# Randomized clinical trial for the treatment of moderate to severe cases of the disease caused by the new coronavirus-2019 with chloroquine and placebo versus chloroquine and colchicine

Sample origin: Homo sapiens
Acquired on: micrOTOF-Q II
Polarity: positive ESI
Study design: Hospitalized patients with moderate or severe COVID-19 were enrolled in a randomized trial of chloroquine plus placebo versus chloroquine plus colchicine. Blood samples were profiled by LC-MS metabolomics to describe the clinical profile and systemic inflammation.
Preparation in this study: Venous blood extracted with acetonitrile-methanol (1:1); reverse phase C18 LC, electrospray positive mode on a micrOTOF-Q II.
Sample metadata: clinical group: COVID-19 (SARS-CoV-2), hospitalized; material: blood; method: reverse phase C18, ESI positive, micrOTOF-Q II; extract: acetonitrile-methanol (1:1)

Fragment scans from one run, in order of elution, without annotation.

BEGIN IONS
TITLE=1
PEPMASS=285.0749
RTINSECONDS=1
91.0460 7
98.9961 3
116.0466 5
117.0475 5
118.0660 7
119.0732 1
125.0101 4
126.0124 4
127.0444 4
144.1495 1
166.0580 4
172.0362 4
199.1083 5
242.0539 3
257.0734 5
258.2913 1
269.0475 4
285.0753 100
END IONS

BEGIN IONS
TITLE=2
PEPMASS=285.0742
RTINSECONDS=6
71.0087 1
90.0404 2
105.0357 2
113.0157 3
115.8971 2
118.0573 5
123.0067 4
127.0442 4
139.0079 3
143.0635 2
156.0392 5
164.9805 3
255.3001 3
257.0807 10
259.0848 4
285.0743 100
END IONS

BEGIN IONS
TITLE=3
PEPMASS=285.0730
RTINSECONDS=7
98.9863 3
114.0955 2
117.0721 3
119.0674 2
125.0101 4
141.0291 4
144.0623 3
154.0497 3
155.0572 3
205.0252 2
257.0814 3
266.8294 1
285.0758 100
END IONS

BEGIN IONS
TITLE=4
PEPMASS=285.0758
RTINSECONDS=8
91.0533 4
104.0432 1
116.0382 2
117.0573 6
117.9714 1
118.0589 3
119.0641 3
125.0144 6
130.9658 1
138.0090 2
154.0756 3
256.0758 2
257.1085 3
285.0747 100
END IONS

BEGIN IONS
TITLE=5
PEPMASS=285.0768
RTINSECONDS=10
99.0023 3
116.0441 4
118.0592 6
125.0128 4
137.9995 4
181.0161 3
193.0744 4
195.1386 4
257.0741 3
258.0730 1
259.2173 3
262.7715 3
263.3261 2
267.3165 1
282.7972 1
285.0733 100
END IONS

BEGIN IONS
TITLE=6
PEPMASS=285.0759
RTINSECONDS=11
91.0463 4
91.1058 1
100.0024 3
104.0470 4
105.9104 2
107.1088 3
113.9521 1
118.0663 8
119.0662 4
141.0148 3
143.0508 4
156.0795 4
193.0901 3
207.0336 2
257.0764 3
258.1020 2
258.9255 3
261.9283 2
285.0739 100
END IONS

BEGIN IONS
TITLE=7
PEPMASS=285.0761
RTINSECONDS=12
45.9871 2
50.9653 1
114.0085 2
119.0679 3
122.9926 2
125.0098 2
131.0251 1
144.0607 4
180.0821 1
241.0462 2
285.0769 100
END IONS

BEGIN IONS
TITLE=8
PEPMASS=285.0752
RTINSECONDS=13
89.0366 3
91.0487 3
105.0400 2
117.0566 3
143.0666 4
154.0455 2
232.0944 2
256.0986 1
259.0761 2
269.0466 2
285.0722 100
END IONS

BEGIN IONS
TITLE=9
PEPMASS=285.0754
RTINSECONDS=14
91.0459 5
104.0435 5
104.8900 1
105.0428 1
117.0563 1
127.0243 4
127.9803 3
130.0397 5
139.0125 4
154.0373 4
241.0410 3
255.1151 2
257.0623 1
258.0841 4
285.0784 100
END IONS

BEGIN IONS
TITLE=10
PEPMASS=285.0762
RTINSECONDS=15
88.9525 3
89.0354 4
89.1135 2
91.0568 3
92.0432 5
100.0306 1
104.0736 4
113.0100 3
115.0472 4
118.0686 3
121.9404 1
124.0023 3
125.0308 2
126.0166 4
127.0091 3
136.9526 3
144.0573 3
164.9632 3
181.0336 2
192.9911 1
234.0680 3
236.2696 1
257.0791 17
258.0759 3
282.3235 1
285.0780 100
END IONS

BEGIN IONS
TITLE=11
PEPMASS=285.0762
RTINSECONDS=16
89.0353 3
91.0492 3
105.0635 2
114.0011 4
116.0500 3
117.0561 3
118.0571 6
126.0163 4
135.9582 3
143.0755 3
193.0774 4
207.0836 1
258.0830 5
259.0830 2
285.0767 100
END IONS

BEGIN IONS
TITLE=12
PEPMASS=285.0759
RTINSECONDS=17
89.0451 2
89.9509 1
90.0563 1
91.0471 4
98.0917 2
98.9944 4
116.9836 2
117.0523 6
118.0566 9
119.0679 11
154.0500 4
218.7779 1
257.0848 8
285.0788 100
END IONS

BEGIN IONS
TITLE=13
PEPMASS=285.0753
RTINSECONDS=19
91.0460 5
93.0661 4
112.0042 2
118.0633 2
141.0486 3
154.9836 1
179.0874 3
206.0697 2
208.0607 1
254.9931 1
257.0737 7
258.0851 3
258.3044 1
285.0768 100
END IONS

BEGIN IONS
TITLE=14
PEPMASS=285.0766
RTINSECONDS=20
89.0323 3
98.9891 2
104.0413 5
105.0536 3
118.0661 4
123.1641 1
125.0072 3
138.0105 2
142.8473 1
154.0395 2
170.9329 1
177.0486 3
255.0699 3
257.0763 1
269.1111 2
280.9962 2
285.0789 100
END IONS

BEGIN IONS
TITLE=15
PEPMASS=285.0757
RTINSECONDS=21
119.0646 4
129.0303 4
131.9787 3
132.0434 3
143.0548 3
145.0731 4
154.0654 4
257.0694 5
259.0851 4
270.0400 3
285.0759 100
END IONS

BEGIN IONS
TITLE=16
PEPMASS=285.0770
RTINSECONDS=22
104.0402 1
114.0114 3
116.9583 4
117.0498 2
118.0573 3
126.1295 1
130.9663 4
181.0295 3
206.1054 1
257.0794 3
259.0717 2
276.3322 1
285.0740 100
END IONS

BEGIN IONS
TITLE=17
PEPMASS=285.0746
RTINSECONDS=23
104.0400 3
116.0555 4
118.0608 3
121.8798 2
125.0063 3
129.1525 2
138.9365 1
227.0252 3
257.0760 10
259.0968 3
270.0661 3
285.0784 100
END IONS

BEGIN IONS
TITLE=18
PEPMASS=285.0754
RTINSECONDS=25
102.0187 2
104.0379 11
105.0253 3
118.0564 3
131.0511 2
163.8611 1
206.0863 2
257.0761 5
258.0573 2
259.0742 4
260.7680 1
269.0380 4
285.0750 100
END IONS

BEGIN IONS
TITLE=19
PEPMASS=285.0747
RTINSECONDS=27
97.0590 5
99.0093 3
100.9755 3
113.9626 4
114.0095 3
117.0736 4
117.9599 1
118.0583 3
122.9981 3
125.0053 3
138.0101 2
143.0695 4
148.0755 2
154.0214 2
167.8363 1
257.0965 3
264.7792 1
281.0501 4
285.0764 100
END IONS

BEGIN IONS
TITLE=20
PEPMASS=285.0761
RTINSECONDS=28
44.9226 2
93.0466 3
104.0406 4
105.0277 5
116.0129 4
117.0574 4
118.0572 3
118.9211 2
147.9785 3
193.1596 1
201.2110 1
218.8675 3
255.0554 4
256.8341 1
257.0716 2
259.0744 7
285.0749 100
END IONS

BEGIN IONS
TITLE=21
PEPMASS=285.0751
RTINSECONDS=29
107.0889 4
112.1104 4
116.0434 5
117.0587 3
118.0600 1
118.1132 1
119.0602 9
127.0015 4
165.0732 4
258.1025 4
285.0786 100
END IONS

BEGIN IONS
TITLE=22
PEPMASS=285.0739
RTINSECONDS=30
91.0475 4
98.9938 5
105.0574 3
116.0446 3
118.0636 1
122.1123 5
122.9027 1
125.0223 3
131.0535 4
154.0359 2
157.1456 1
164.0200 4
166.0159 3
194.1747 2
243.8342 1
254.8944 2
255.0631 1
257.0750 5
258.0909 3
259.1014 1
260.0909 2
269.0489 3
271.0373 3
283.0212 1
285.0725 100
END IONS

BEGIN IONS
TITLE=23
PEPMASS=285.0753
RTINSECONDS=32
53.9944 5
91.0503 5
98.9928 7
104.0415 5
116.0429 4
117.0512 7
118.0630 7
122.9969 5
125.0076 3
138.0067 5
277.1053 1
285.0729 100
END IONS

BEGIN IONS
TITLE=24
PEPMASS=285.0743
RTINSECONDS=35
91.0452 4
95.0760 4
104.0394 2
114.0126 2
116.0505 3
117.0523 3
118.0743 4
119.1533 2
125.0106 4
134.9771 3
143.0606 3
163.9698 1
257.0880 3
259.0857 3
285.0782 100
END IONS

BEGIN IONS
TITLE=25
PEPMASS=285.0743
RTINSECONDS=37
91.0569 1
105.0242 5
117.0628 4
118.0678 5
119.0664 2
141.0404 4
154.0402 4
180.9274 1
183.9421 3
192.8544 1
196.8399 2
243.1408 1
257.0992 2
267.9746 5
282.9641 5
285.0778 100
END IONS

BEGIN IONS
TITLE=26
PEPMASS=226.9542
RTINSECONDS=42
90.9770 49
104.9842 100
110.9472 36
114.0610 41
END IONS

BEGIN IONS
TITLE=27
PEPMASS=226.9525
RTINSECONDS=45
90.9662 14
98.9923 20
104.9875 69
112.8887 7
114.0662 100
END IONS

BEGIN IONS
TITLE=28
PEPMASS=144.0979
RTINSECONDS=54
97.0867 20
98.0913 100
103.0587 33
128.0713 31
END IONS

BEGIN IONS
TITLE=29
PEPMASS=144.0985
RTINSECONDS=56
98.0855 44
99.0956 26
144.0985 100
END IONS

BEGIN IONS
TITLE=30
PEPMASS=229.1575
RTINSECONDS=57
94.0616 7
96.0740 29
97.0216 4
97.0782 10
98.0555 10
100.9146 4
114.0651 100
115.0648 16
117.0677 4
118.0910 6
124.0677 4
142.0800 10
229.1550 14
END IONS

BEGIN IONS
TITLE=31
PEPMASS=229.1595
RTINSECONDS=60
96.0728 35
97.0811 12
98.9563 6
100.0856 6
114.0614 100
115.0114 3
115.0686 14
118.1037 6
124.0695 9
126.0887 6
128.9862 7
138.9640 5
142.0974 12
END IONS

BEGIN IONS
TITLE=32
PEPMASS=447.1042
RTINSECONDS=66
96.0403 21
103.0494 21
108.0357 24
140.0130 23
167.9494 19
265.0200 18
267.1350 18
269.0783 38
269.9963 27
271.0757 100
272.0652 23
281.1863 15
288.0415 18
293.9634 35
297.0434 17
300.0397 28
314.1193 22
327.9738 18
329.0738 19
345.9834 15
347.9238 21
364.0121 16
364.9718 16
370.9582 20
393.1035 18
394.0873 16
395.0915 35
409.0240 18
END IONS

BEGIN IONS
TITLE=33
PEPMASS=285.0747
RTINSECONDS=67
92.8916 7
117.0511 8
118.0755 1
122.0199 8
126.0557 7
143.0441 5
185.0410 7
259.0766 13
265.0298 5
265.1277 7
271.7556 3
285.0732 100
END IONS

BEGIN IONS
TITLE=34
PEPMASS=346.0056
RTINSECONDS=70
96.0636 9
99.0905 5
110.0651 50
111.1048 9
112.0109 11
112.0938 49
121.0652 15
123.0532 13
130.0378 6
132.0807 11
147.0060 9
174.9560 12
258.0128 13
260.0102 9
273.1453 17
277.7467 6
283.8811 6
288.9457 4
290.0990 5
299.7507 11
301.7536 4
301.8370 5
302.0190 100
303.0302 30
304.9698 6
315.7416 5
327.0853 11
336.1578 17
END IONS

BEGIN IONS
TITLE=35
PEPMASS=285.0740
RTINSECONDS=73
91.0493 5
97.0610 1
104.0306 2
114.0480 2
118.0560 3
120.0600 4
124.0799 1
125.0182 2
136.0054 4
139.0032 3
154.0417 3
181.0456 1
189.0696 3
257.0833 3
259.0671 6
285.0767 100
END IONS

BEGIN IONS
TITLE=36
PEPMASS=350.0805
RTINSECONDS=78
90.0479 9
97.0326 11
103.0576 2
109.0454 13
111.0989 10
120.0871 10
123.8722 3
130.1074 12
131.9888 5
152.0026 8
271.0941 11
289.0017 2
301.7691 5
310.0970 3
311.2113 3
314.0822 12
315.1036 16
315.2007 3
324.7920 3
330.0959 10
350.0755 100
END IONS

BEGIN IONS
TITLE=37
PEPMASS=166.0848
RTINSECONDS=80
91.0489 7
102.0431 7
103.0508 78
104.0530 10
107.0466 5
118.0617 4
120.0775 100
121.0794 21
END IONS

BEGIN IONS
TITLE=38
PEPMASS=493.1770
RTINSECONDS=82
103.0514 19
107.0448 9
110.0616 9
120.0775 100
121.0802 11
131.0524 5
328.0943 5
END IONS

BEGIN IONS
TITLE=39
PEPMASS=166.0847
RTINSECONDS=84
91.0479 9
93.0643 4
102.0414 7
103.0503 74
104.0540 10
107.0449 4
118.0589 5
120.0773 100
121.0802 16
END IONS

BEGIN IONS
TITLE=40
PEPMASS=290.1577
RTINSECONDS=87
86.0280 3
91.0567 3
101.0497 12
102.0547 9
111.0396 24
114.0537 30
116.0120 2
129.0479 12
132.0617 65
132.9755 2
160.0598 28
268.8004 2
288.0791 6
290.1577 100
END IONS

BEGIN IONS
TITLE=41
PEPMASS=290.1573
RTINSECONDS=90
101.0455 15
102.0495 24
103.0331 4
111.0366 5
114.0534 45
129.0529 8
132.0637 100
147.0662 5
160.0572 59
290.1573 86
END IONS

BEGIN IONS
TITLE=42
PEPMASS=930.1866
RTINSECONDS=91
160.0476 7
292.9543 6
293.1049 100
293.9329 4
294.1041 34
295.1122 36
297.2854 3
303.8413 4
305.0200 6
347.0071 16
348.0685 7
349.0168 13
404.1575 3
638.0798 38
639.0891 62
639.3731 3
640.0821 39
640.2772 4
640.5181 4
641.0951 6
642.1171 14
650.1562 5
674.6367 4
700.0332 4
785.9424 4
814.2071 7
END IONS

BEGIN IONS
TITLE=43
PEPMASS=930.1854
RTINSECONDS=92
132.0557 8
259.0092 10
292.0459 4
293.0983 100
294.0988 36
294.3398 5
295.1116 26
296.1219 15
296.2874 6
307.2410 4
346.0538 7
348.0403 10
349.0129 24
527.2120 6
637.4078 6
638.1136 26
639.1042 37
639.3182 4
639.9026 4
640.0918 21
641.0836 13
643.4747 4
643.7248 7
647.5766 9
698.1392 6
756.1388 8
819.2034 8
END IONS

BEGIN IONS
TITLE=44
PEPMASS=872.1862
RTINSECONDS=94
102.0469 6
104.0528 7
126.0490 11
208.2506 4
292.8471 4
293.0941 100
295.0966 6
305.1150 3
471.8468 5
472.4923 6
482.0509 8
579.5131 4
580.0961 11
581.0872 7
582.0879 30
583.1451 4
584.2609 12
608.8262 3
620.2125 7
711.0109 7
END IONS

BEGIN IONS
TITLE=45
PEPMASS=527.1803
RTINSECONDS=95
100.0309 4
102.0517 100
102.9585 4
107.0704 7
112.0133 3
112.0990 4
114.0486 23
132.0602 31
134.0372 6
160.0602 19
236.1172 6
291.7041 4
293.0902 42
294.1372 4
295.0901 4
302.0118 5
346.0290 16
346.1495 4
347.0257 3
348.0210 7
351.6787 5
525.2576 5
END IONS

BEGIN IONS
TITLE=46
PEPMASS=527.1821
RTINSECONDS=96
86.0565 5
102.0493 100
103.0640 4
114.0558 27
132.0607 54
143.1059 6
160.0604 6
235.0984 9
236.0930 6
274.0831 5
275.0782 5
280.1011 6
293.0939 55
294.1020 6
302.0103 10
302.1318 5
344.0323 6
346.0162 11
355.9642 6
358.0105 4
407.9324 6
END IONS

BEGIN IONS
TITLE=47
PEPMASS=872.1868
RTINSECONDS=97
127.0214 9
134.0399 8
224.0832 3
292.9485 4
293.0918 100
294.2765 4
295.6787 4
347.7186 3
349.6682 4
351.0188 7
424.2336 4
580.0641 12
581.0898 48
582.1194 14
585.1760 8
612.2584 4
638.0834 4
684.4465 7
END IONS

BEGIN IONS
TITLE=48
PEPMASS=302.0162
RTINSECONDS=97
110.0678 100
126.0095 46
195.1583 7
284.0204 29
END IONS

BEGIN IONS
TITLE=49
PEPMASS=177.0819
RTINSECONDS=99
102.0491 100
103.0510 34
131.0867 17
172.0979 18
END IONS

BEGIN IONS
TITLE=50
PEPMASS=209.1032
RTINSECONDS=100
94.2967 27
103.0334 100
103.1156 7
END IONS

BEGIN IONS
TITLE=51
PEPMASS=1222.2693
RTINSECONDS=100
293.0956 100
294.0980 13
295.0954 5
638.1114 8
930.1849 33
931.1943 12
932.1882 3
END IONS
